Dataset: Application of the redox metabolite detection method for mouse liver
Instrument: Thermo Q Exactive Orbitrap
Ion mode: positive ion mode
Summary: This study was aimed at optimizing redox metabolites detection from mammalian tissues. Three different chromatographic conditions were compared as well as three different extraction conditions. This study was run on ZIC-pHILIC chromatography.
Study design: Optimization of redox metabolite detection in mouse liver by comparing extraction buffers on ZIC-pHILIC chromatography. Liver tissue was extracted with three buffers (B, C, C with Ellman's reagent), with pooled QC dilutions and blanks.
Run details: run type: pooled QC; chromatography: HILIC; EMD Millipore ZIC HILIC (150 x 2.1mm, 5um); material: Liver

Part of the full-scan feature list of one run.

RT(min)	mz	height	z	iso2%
1.80	764.520	5.6e6	1	-
1.80	790.536	1.4e6	1	-
1.80	792.550	1.0e6	1	-
1.80	762.506	4.7e5	1	-
1.80	531.407	4.5e5	1	-
1.82	740.521	2.2e6	1	29
1.82	766.534	2.1e6	1	-
1.82	738.506	5.9e5	1	-
1.82	536.165	4.3e5	1	24
1.85	806.567	7.3e7	1	-
1.85	782.567	6.6e7	1	-
1.85	784.581	2.8e7	1	-
1.85	810.598	1.5e7	1	22
1.85	780.552	9.6e6	1	-
1.85	834.598	9.0e6	1	21
1.85	832.583	8.4e6	1	-
1.85	804.552	4.3e6	1	-
1.85	84.284	3.5e6	-	-
1.85	830.568	3.2e6	1	-
1.85	84.283	3.0e6	-	-
1.85	89.618	2.3e6	-	-
1.85	768.552	2.2e6	1	-
1.85	89.617	2.2e6	-	-
1.85	86.952	2.1e6	-	-
1.85	86.950	1.9e6	-	-
1.85	84.395	1.5e6	-	-
1.85	89.730	1.1e6	-	-
1.85	89.728	1.1e6	-	-
1.85	87.063	9.3e5	-	-
1.85	716.521	9.0e5	1	-
1.85	744.553	8.8e5	1	-
1.85	87.061	8.0e5	-	-
1.85	778.536	7.7e5	-	-
1.85	87.175	6.6e5	-	-
1.85	854.566	6.2e5	1	-
1.85	87.399	5.0e5	-	-
1.85	820.583	4.8e5	1	-
1.85	828.551	4.8e5	1	-
1.85	794.565	4.8e5	1	-
1.85	794.603	4.3e5	1	-
1.85	89.842	4.2e5	-	-
1.85	90.066	3.8e5	-	-
1.85	87.398	3.6e5	-	-
1.85	759.499	3.1e5	-	-
1.85	610.183	2.9e5	-	-
1.85	86.728	2.9e5	-	-
1.85	87.173	2.8e5	-	-
1.85	89.840	2.7e5	-	-
1.85	807.492	2.6e5	-	-
1.87	758.567	1.1e8	1	-
1.87	756.552	1.2e7	1	-
1.87	746.567	7.1e5	1	15
1.87	770.565	6.9e5	1	-
1.87	84.059	2.9e5	-	-
1.87	768.588	2.8e5	1	-
1.87	87.287	2.7e5	-	-
1.90	786.598	1.9e7	1	16
1.90	732.552	6.2e6	1	-
1.90	734.567	2.9e6	1	13
1.90	84.396	1.5e6	-	-
1.90	730.537	1.4e6	1	-
1.90	184.073	1.1e6	-	-
1.90	772.583	8.9e5	1	25
1.90	84.509	8.6e5	-	-
1.90	754.537	6.8e5	1	-
1.90	796.582	6.5e5	1	-
1.90	84.620	4.1e5	-	-
1.90	84.507	3.8e5	-	-
1.90	84.061	3.6e5	-	-
1.90	84.619	2.9e5	-	-
1.90	90.064	2.8e5	-	-
1.92	393.285	3.3e6	1	4
1.92	449.348	2.0e6	1	-
1.92	376.258	1.2e6	1	-
1.92	421.317	1.2e6	1	-
1.92	84.395	1.1e6	-	-
1.92	758.639	5.5e5	1	-
1.92	779.541	3.8e5	-	-
1.92	84.507	3.1e5	-	-
1.92	84.619	2.6e5	-	-
1.95	84.285	3.4e6	-	-
2.00	703.573	2.2e6	1	12
2.00	601.334	2.9e5	-	-
2.02	84.283	1.8e6	-	-
2.02	526.292	6.8e5	1	-
2.02	454.388	5.8e5	1	-
2.02	583.323	4.1e5	1	-
2.02	621.302	3.0e5	1	-
2.05	568.339	2.4e6	1	-
2.05	546.355	1.1e6	1	-
2.05	428.373	7.9e5	1	-
2.05	502.292	7.2e5	1	-
2.05	361.273	4.4e5	1	-
2.05	552.402	3.9e5	1	-
2.05	269.226	2.7e5	-	-
2.07	480.308	1.1e6	1	-
2.07	478.292	3.8e5	-	-
2.07	424.342	3.4e5	1	-
2.10	524.371	2.0e7	1	5
2.10	522.355	7.9e6	1	-
2.10	544.339	3.9e6	1	-
2.10	482.324	1.5e6	1	-
2.10	400.341	1.1e6	1	-
2.10	84.396	7.7e5	-	-
2.10	510.355	5.6e5	-	-
2.10	228.195	4.8e5	-	-
2.10	538.386	3.1e5	-	-
2.10	398.326	2.6e5	-	-
2.12	520.339	8.6e6	1	-
2.12	454.292	2.2e6	1	-
2.12	240.105	1.5e6	-	-
2.12	252.078	4.7e5	-	-
2.12	464.282	4.0e5	-	-
2.12	500.303	3.4e5	-	-
2.12	542.323	3.2e5	-	-
2.12	113.060	3.1e5	-	-
2.15	496.339	5.2e7	1	4
2.15	494.324	1.1e6	1	-
2.15	426.357	1.0e6	1	-
2.17	235.090	1.5e6	1	14
2.17	240.086	9.0e5	-	-
2.17	414.131	8.8e5	1	41
2.17	240.083	7.8e5	-	-
2.17	813.681	4.0e5	1	-
2.17	152.026	3.2e5	-	-
2.20	238.099	4.1e8	1	32
2.20	220.088	1.7e6	1	32
2.20	239.097	1.3e6	-	-
2.20	518.321	7.7e5	1	-
2.20	165.010	3.4e5	-	-
2.22	226.089	4.2e5	-	-
2.22	531.309	3.7e5	-	-
2.22	499.348	3.1e5	-	-
2.22	151.031	2.8e5	-	-
2.24	163.031	6.9e5	-	-
2.24	115.054	4.9e5	-	-
2.24	241.093	4.2e5	-	-
2.24	165.047	3.3e5	-	-
2.24	168.039	2.9e5	-	-
2.24	116.062	2.7e5	-	-
2.27	125.015	1.1e7	1	31
2.27	237.196	2.8e5	-	-
2.29	207.057	2.2e7	1	31
2.29	179.062	5.5e6	1	35
2.29	400.115	1.7e6	1	37
2.29	533.325	1.5e6	1	-
2.29	222.068	1.4e6	1	40
2.29	516.299	6.5e5	1	-
2.29	480.277	5.8e5	1	-
2.29	343.295	5.6e5	-	-
2.29	166.042	5.0e5	-	-
2.29	225.081	4.6e5	-	-
2.29	300.289	3.9e5	-	-
2.29	226.069	3.1e5	-	-
2.29	226.180	2.9e5	-	-
2.32	224.083	1.3e8	1	33
2.32	74.096	1.4e7	-	-
2.32	254.094	7.2e6	1	33
2.32	206.073	7.0e5	1	32
2.32	498.288	4.6e5	1	-
2.32	189.046	4.2e5	-	-
2.32	226.072	3.1e5	-	-
2.34	114.091	9.3e5	-	-
2.34	223.052	6.0e5	-	-
2.34	251.094	3.3e5	-	-
2.34	787.664	2.6e5	-	-
2.37	253.100	1.1e6	-	-
2.37	251.085	3.7e5	-	-
2.39	218.066	2.7e5	-	-
2.42	619.162	4.3e5	1	-
2.42	230.139	2.8e5	-	-
2.44	416.110	4.4e6	1	30
2.44	430.126	1.1e6	1	31
2.44	235.099	5.6e5	1	35
2.44	314.232	4.5e5	-	-
2.44	231.170	2.8e5	-	-
2.44	461.168	2.7e5	-	-
2.47	288.216	9.2e5	-	-
2.47	239.148	6.4e5	-	-
2.47	192.159	5.4e5	-	-
2.49	205.041	3.2e5	-	-
2.49	416.146	3.0e5	-	-
2.52	240.106	3.1e5	-	-
2.52	226.099	2.7e5	-	-
2.54	125.015	1.7e6	-	-
2.54	195.057	4.8e5	1	31
2.57	240.078	1.2e7	1	34
2.57	209.073	4.0e5	1	32
2.59	74.096	1.2e7	-	-
2.59	237.105	2.7e6	-	-
2.59	195.123	1.6e6	1	-
2.62	221.110	7.4e7	1	5
2.64	222.109	4.9e5	-	-
2.64	242.094	3.4e5	-	-
2.72	252.078	3.5e5	-	-
2.72	181.026	3.4e5	-	-
2.74	74.096	1.1e7	-	-
2.74	130.159	1.2e6	-	-
2.74	240.060	3.5e5	1	-
2.77	238.063	1.0e6	-	-
